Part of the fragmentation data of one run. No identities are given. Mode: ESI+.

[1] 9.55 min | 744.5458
133.086 [5.8] 177.112 [5.7] 255.232 [100.0] 256.234 [15.3] 269.244 [5.0] 299.255 [3.1] 387.311 [2.7] 744.540 [3.9]

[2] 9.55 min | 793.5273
325.269 [9.6] 326.269 [2.9] 427.211 [4.6] 428.203 [3.7] 791.541 [3.6] 793.527 [100.0]

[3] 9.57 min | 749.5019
147.103 [2.7] 256.232 [1.8] 427.210 [4.3] 747.515 [2.1] 749.502 [100.0]

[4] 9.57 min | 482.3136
144.074 [6.9] 482.314 [100.0]

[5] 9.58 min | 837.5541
325.277 [4.4] 427.212 [6.9] 835.564 [8.0] 837.555 [100.0]

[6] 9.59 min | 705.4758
133.086 [0.8] 184.073 [4.2] 255.229 [1.3] 256.234 [0.9] 325.271 [2.0] 477.264 [1.0] 705.476 [100.0]

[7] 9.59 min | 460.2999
271.196 [12.0] 289.207 [7.3] 311.293 [17.2] 312.295 [10.1] 315.219 [7.3] 339.321 [13.7] 359.247 [11.2] 421.194 [9.9] 457.348 [10.6] 458.417 [11.2]
460.300 [100.0]

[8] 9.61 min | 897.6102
427.207 [4.4] 897.610 [100.0]

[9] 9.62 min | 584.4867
199.132 [97.9] 200.135 [14.5] 215.126 [3.1] 282.277 [2.1] 311.294 [100.0] 312.296 [21.0] 313.304 [3.2] 325.304 [2.6] 584.487 [25.0]

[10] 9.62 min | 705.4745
133.085 [2.1] 147.099 [3.1] 184.074 [9.1] 325.270 [3.2] 427.215 [2.1] 703.479 [2.3] 705.474 [100.0]

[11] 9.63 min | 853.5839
177.111 [1.3] 853.584 [100.0]

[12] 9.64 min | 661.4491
133.083 [1.3] 256.234 [1.4] 325.269 [1.7] 659.457 [1.3] 661.449 [100.0]

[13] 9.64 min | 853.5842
427.206 [2.1] 851.559 [1.6] 853.584 [100.0]

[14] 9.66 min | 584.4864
109.101 [5.8] 177.108 [5.6] 199.132 [75.3] 200.133 [12.3] 311.293 [100.0] 312.296 [28.2] 584.486 [25.6]

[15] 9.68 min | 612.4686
133.084 [8.7] 177.113 [6.1] 229.177 [13.9] 255.155 [6.2] 255.231 [100.0] 256.236 [28.5] 269.246 [4.9] 283.262 [7.7] 311.293 [18.6]

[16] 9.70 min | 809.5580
427.210 [7.0] 428.213 [2.9] 807.551 [4.8] 809.558 [100.0]

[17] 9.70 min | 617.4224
177.110 [2.3] 311.296 [3.7] 617.422 [100.0]

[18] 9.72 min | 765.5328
133.085 [1.4] 177.110 [1.2] 763.516 [1.9] 765.534 [100.0]

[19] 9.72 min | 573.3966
177.115 [1.7] 311.294 [2.2] 312.303 [1.9] 345.187 [2.7] 573.396 [100.0]

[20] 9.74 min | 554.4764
109.101 [3.6] 199.132 [91.0] 200.137 [13.0] 255.232 [3.1] 311.293 [100.0] 312.297 [24.3] 554.476 [29.7]

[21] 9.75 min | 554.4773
109.101 [3.3] 199.133 [88.0] 200.135 [15.4] 255.232 [2.8] 311.294 [100.0] 312.296 [23.6] 313.300 [4.4] 554.476 [35.1]

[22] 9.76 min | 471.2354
142.939 [12.7] 144.933 [2.7] 339.323 [5.0] 340.326 [2.4] 353.341 [2.5] 391.279 [6.6] 392.280 [2.2] 469.351 [2.4] 471.236 [100.0]

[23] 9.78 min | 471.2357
142.938 [20.7] 339.324 [7.1] 351.285 [2.0] 391.278 [3.2] 392.280 [2.1] 471.236 [100.0]

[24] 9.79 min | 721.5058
133.085 [4.9] 323.262 [5.3] 719.133 [4.8] 719.495 [12.1] 721.506 [100.0]

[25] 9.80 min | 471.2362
142.939 [20.0] 339.325 [7.0] 340.328 [3.4] 391.279 [6.1] 392.284 [2.5] 469.356 [3.8] 471.236 [100.0]

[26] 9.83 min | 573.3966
345.190 [16.4] 346.196 [2.4] 571.382 [2.8] 573.397 [100.0]

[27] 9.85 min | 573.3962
133.086 [3.4] 177.110 [5.6] 345.187 [14.0] 346.194 [2.8] 571.392 [2.7] 573.397 [100.0]

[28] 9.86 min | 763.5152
177.109 [2.9] 184.073 [7.7] 382.404 [6.1] 383.410 [2.9] 394.290 [2.5] 400.413 [10.1] 401.419 [7.1] 761.512 [2.5] 763.517 [100.0]

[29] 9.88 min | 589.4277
283.263 [1.6] 413.325 [3.5] 555.351 [2.0] 589.428 [100.0]

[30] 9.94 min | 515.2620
133.086 [21.4] 142.937 [10.8] 151.095 [5.1] 177.110 [7.6] 239.149 [12.1] 283.263 [5.5] 435.306 [6.4] 435.364 [9.0] 513.347 [4.7] 515.262 [100.0]

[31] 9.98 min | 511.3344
133.087 [3.4] 144.075 [3.1] 177.113 [4.0] 481.259 [3.1] 511.335 [100.0]

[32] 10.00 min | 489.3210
133.086 [5.8] 144.078 [6.8] 166.090 [5.1] 177.112 [8.0] 367.356 [14.7] 368.357 [10.0] 377.211 [5.5] 489.321 [100.0]

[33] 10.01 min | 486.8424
133.086 [33.6] 144.078 [16.2] 166.089 [13.3] 333.188 [15.5] 367.357 [100.0] 368.360 [42.1] 481.268 [15.2]

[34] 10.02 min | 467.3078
144.077 [4.2] 177.110 [6.3] 309.278 [8.8] 377.212 [4.7] 467.307 [100.0]

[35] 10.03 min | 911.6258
909.622 [3.2] 911.627 [100.0]

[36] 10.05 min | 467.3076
133.086 [6.6] 467.306 [100.0]

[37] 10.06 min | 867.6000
865.587 [3.9] 867.601 [100.0]

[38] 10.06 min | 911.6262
909.612 [5.8] 911.628 [100.0]

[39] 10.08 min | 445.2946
442.283 [13.3] 445.294 [100.0]

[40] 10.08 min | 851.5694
283.261 [2.7] 851.570 [100.0]

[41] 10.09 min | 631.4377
403.231 [10.1] 631.438 [100.0]

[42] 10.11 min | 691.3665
133.087 [2.1] 177.113 [1.6] 571.417 [3.5] 572.419 [2.0] 591.435 [1.8] 689.477 [1.2] 691.367 [100.0]

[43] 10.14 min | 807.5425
283.261 [3.8] 805.544 [5.1] 807.543 [100.0]

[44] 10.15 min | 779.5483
133.084 [0.8] 177.111 [0.8] 184.073 [1.4] 776.830 [0.7] 777.172 [0.6] 777.531 [1.9] 779.549 [100.0]

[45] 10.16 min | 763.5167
184.071 [3.6] 283.266 [1.7] 284.265 [2.6] 311.295 [1.9] 763.516 [100.0]

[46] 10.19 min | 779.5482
133.088 [3.3] 177.112 [2.2] 184.074 [10.5] 777.165 [2.4] 777.529 [13.8] 779.548 [100.0]

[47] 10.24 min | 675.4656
283.260 [1.4] 672.430 [2.6] 672.926 [1.8] 673.458 [2.1] 675.465 [100.0]

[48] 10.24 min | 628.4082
133.086 [8.4] 144.079 [3.3] 166.087 [2.1] 177.112 [5.3] 188.103 [2.3] 221.141 [2.3] 283.263 [100.0] 284.265 [21.9] 285.269 [4.2] 377.214 [2.1]
625.421 [3.2] 625.556 [3.7] 626.559 [3.8] 628.409 [67.1]

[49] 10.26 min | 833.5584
184.073 [4.5] 309.280 [4.7] 310.281 [3.1] 833.556 [100.0]

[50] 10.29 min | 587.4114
133.087 [0.9] 331.175 [0.8] 584.381 [16.7] 584.882 [23.2] 585.385 [12.7] 585.886 [4.0] 587.413 [100.0]

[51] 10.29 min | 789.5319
184.073 [2.8] 309.279 [2.1] 310.281 [2.4] 311.287 [2.3] 787.512 [1.9] 789.533 [100.0]

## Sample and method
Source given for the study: Homo sapiens
Acquired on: maXis
Run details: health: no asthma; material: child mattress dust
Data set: Mattress Dust
Keywords: asthma
